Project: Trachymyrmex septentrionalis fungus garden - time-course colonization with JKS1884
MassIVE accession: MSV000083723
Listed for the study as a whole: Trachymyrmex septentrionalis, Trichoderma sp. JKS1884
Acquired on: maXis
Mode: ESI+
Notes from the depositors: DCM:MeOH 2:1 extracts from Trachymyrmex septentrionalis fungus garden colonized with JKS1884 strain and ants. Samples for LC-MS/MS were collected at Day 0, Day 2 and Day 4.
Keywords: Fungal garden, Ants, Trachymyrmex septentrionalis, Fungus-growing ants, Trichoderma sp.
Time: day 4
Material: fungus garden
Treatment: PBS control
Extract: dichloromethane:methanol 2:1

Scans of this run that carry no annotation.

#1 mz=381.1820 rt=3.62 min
+++ [>30%]: 220.0979 147.0476
++ [5-30%]: 381.1844 379.2127 379.1802 301.1760 299.1622 253.1587 235.1410 234.1127 221.1003 220.0555 201.1324 179.0540 178.0515 166.0492 163.0773 119.0551

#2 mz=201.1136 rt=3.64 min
+++ [>30%]: 109.1055 95.0916
++ [5-30%]: 147.0853 137.1029 133.0210 119.0919 113.0672 110.1082 104.0668 103.0532 96.0968 95.0532
+ [<5%]: 171.0287 167.0376 165.0996 121.0981 117.0666 110.0772

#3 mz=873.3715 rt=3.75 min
+++ [>30%]: 463.1822
++ [5-30%]: 464.1861 434.1804 433.1712
+ [<5%]: 463.1052 391.2051

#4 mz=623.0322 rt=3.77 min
+++ [>30%]: 623.0319 558.0160 540.0054 477.9886
++ [5-30%]: 541.0088 475.9925 457.9826 455.9872 415.9705 413.9762 393.9706 373.9616 351.9591 331.9531 289.9428 287.9466
+ [<5%]: 478.9851 290.9267

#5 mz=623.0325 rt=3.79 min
+++ [>30%]: 623.0319 558.0170 540.0059 477.9878
++ [5-30%]: 541.0085 475.9927 457.9814 455.9872 415.9713 413.9773 393.9689 353.9542 351.9619 331.9543 289.9429
+ [<5%]: 478.9819 373.9623 287.9485

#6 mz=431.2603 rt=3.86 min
+++ [>30%]: 431.2597 413.2497
++ [5-30%]: 414.2575 413.1989 395.2405 231.0811 217.1048 177.0550
+ [<5%]: 415.2634 396.2418 391.2059 387.1254 373.2585 371.1853 355.2461 255.0923 229.0757 110.0773

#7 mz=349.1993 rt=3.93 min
+++ [>30%]: 349.1973 331.1882 285.1852 243.1716 185.1013 147.0863
++ [5-30%]: 347.1793 283.1663 257.1865 225.1659 215.1841 187.1134 161.1344 161.0997 159.0859 147.1208 121.1036 105.0740

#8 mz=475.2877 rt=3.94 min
+++ [>30%]: 475.2851 457.2754 275.1099
++ [5-30%]: 458.2853 439.2609 417.2739 383.2020 276.1155 199.1107 187.0785 185.0966 173.1395
+ [<5%]: 459.2702 395.1840 217.1336 211.1433 197.1403 121.1065

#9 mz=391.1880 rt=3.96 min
+++ [>30%]: 234.1146 178.0528
++ [5-30%]: 389.2498 389.1902 278.1027 250.1052 235.1172 232.0993 222.0408 192.0678 179.0600 166.0518
+ [<5%]: 233.1013 206.0491 194.0440 177.0609 164.0365 151.0403

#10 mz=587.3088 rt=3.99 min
+++ [>30%]: 262.1068 234.1131 213.1249
++ [5-30%]: 263.1377 235.1155 214.1268 185.1685 116.0743
+ [<5%]: 558.0129 375.1881 329.1685 241.1780 232.0933 215.1377 201.1362 178.0502 147.0467

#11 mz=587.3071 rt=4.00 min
+++ [>30%]: 234.1123 213.1246
++ [5-30%]: 263.1400 263.1103 262.1083 235.1163 232.0997 214.1263 185.1651 178.0515 116.0749
+ [<5%]: 375.1894 345.1883 329.1740 264.1371 213.1584 177.0578 147.0451

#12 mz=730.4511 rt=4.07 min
+++ [>30%]: 393.2232 355.2357 263.1404 242.1499 214.1542
++ [5-30%]: 468.3184 391.2055 377.2308 376.2182 373.1901 356.2354 353.1857 338.2203 337.2202 264.1443 243.1561 240.1017 225.1266

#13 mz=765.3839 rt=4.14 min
+++ [>30%]: 296.0932 268.0966 244.1288
++ [5-30%]: 410.1729 409.1758 407.2132 405.2015 387.1713 357.2097 297.0878 269.1038 245.1334 147.0787
+ [<5%]: 541.1766 424.1676 411.1805 369.2154 147.0483

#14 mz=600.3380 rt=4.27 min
+++ [>30%]: 263.1387
++ [5-30%]: 264.1418 217.1330 177.0563
+ [<5%]: 377.2495 376.2321 375.1971 285.0976 265.1285 245.1308 237.0840 213.0739 211.1404 197.1310 195.1167 167.1103 166.0934 95.0942

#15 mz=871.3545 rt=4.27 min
+++ [>30%]: 871.3593
++ [5-30%]: 177.0538
+ [<5%]: 581.2258 513.3026 498.1223 459.2380 431.1450 399.1779 391.2216 373.1759 349.1978 316.1648 267.0944 221.1568 199.1474 187.1531 116.0800 110.0723

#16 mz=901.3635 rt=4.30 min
+++ [>30%]: 901.3687
+ [<5%]: 886.3527 637.2076 622.0472 612.2386 611.2430 555.2850 513.3192 445.2303 395.1685 389.1877 277.1460 257.1902 247.1285 229.1531 229.1181 191.1010 177.0560

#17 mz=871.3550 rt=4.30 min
+++ [>30%]: 871.3528
++ [5-30%]: 147.0473
+ [<5%]: 701.7106 611.2400 595.2075 589.2408 581.2172 537.2762 416.2502 391.2132 389.1941 387.1740 367.2086 297.1566 201.1040 175.1114 145.0322 105.0786

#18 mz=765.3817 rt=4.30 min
+++ [>30%]: 390.1645 277.0815 263.1409 249.0854 166.0506
++ [5-30%]: 765.3809 503.2510 409.1862 402.2281 392.1723 391.1671 362.1759 278.0842 264.1495 250.0777 245.1330 217.1372
+ [<5%]: 177.0599

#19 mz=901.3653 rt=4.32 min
+++ [>30%]: 901.3653
+ [<5%]: 749.3349 733.3026 637.2110 612.2451 611.2266 540.2160 537.2847 513.3131 407.1877 389.1958 365.1903 361.2279 332.1802 246.0438 217.1384 187.1172 177.0536

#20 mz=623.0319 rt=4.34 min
+++ [>30%]: 623.0316 558.0153 540.0049 477.9891
++ [5-30%]: 541.0087 475.9914 457.9859 455.9868 415.9724 413.9762 393.9702 353.9534 351.9593 331.9543 289.9437
+ [<5%]: 373.9628 290.9276 287.9490

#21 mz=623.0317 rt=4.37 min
+++ [>30%]: 623.0317 540.0054 477.9883
++ [5-30%]: 558.0161 541.0076 475.9932 457.9834 455.9869 415.9710 413.9757 393.9680 351.9574 331.9536 289.9430
+ [<5%]: 395.9678 291.9398 290.9269 287.9471

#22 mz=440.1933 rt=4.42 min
+++ [>30%]: 177.0566 145.0323
++ [5-30%]: 438.2924 422.1615 351.0841 325.1134 309.0761 308.0617 306.2264 284.1887 277.1471 271.1981 237.1277 178.0596 161.1006 149.0626 147.0542 135.1236

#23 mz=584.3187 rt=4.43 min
+++ [>30%]: 184.0750
++ [5-30%]: 424.2082 185.0782 104.1117
+ [<5%]: 558.0141 533.3128 312.1193 299.1141 256.0934 222.0881 125.0041

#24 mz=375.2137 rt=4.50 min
+++ [>30%]: 375.2121
++ [5-30%]: 373.2010 358.2055 355.2559 299.1996 271.2066 263.1941 253.2008 229.1327 215.1423 211.0844 201.0590 197.1340 173.1354 171.1175 161.1378 107.0899 95.0922

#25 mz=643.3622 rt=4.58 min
+++ [>30%]: 331.1889 313.1797
++ [5-30%]: 333.1960 332.1948 314.1856 285.1475 267.1757 203.1094 186.1001 185.0976
+ [<5%]: 353.1709 315.1760 268.1781 213.1309 211.1140 177.0500 159.0879 145.0703

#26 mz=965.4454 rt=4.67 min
+++ [>30%]: 337.1415
++ [5-30%]: 356.1559 355.1510 339.1543 338.1446 337.1013 177.0558
+ [<5%]: 689.3827 649.2641 367.1821 357.2022 347.1909 335.2291 315.1534 296.0927 287.0491 203.0863 193.0535

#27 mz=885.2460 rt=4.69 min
+++ [>30%]: 885.2444 343.0766
++ [5-30%]: 579.1522 513.3009 513.2706 344.0855 177.0553 147.0434
+ [<5%]: 597.1528 592.2744 580.1581 439.1736 385.0839 371.2228 330.0843 317.1863 259.0577 249.1183

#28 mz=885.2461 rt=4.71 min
+++ [>30%]: 885.2419 343.0811
++ [5-30%]: 598.1497 597.1563 579.1469 344.0832 343.0468 177.0551 147.0838
+ [<5%]: 643.9771 433.1705 405.2194 403.0947 337.1945 329.0907 299.1700 289.1799 251.1882

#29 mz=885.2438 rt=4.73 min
+++ [>30%]: 885.2422 343.0786
++ [5-30%]: 597.1507 579.1484 385.0798 329.0901 296.0895 199.0332 177.0548 123.0503
+ [<5%]: 428.2120 344.0825 313.1294 297.0986 277.0979 203.1016 173.1365 147.0501

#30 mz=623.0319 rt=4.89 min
+++ [>30%]: 623.0328 558.0170 540.0067 477.9895
++ [5-30%]: 541.0084 475.9941 457.9832 455.9873 415.9711 413.9746 393.9700 351.9599 331.9535 289.9457
+ [<5%]: 395.9643 353.9543 290.9263 287.9462
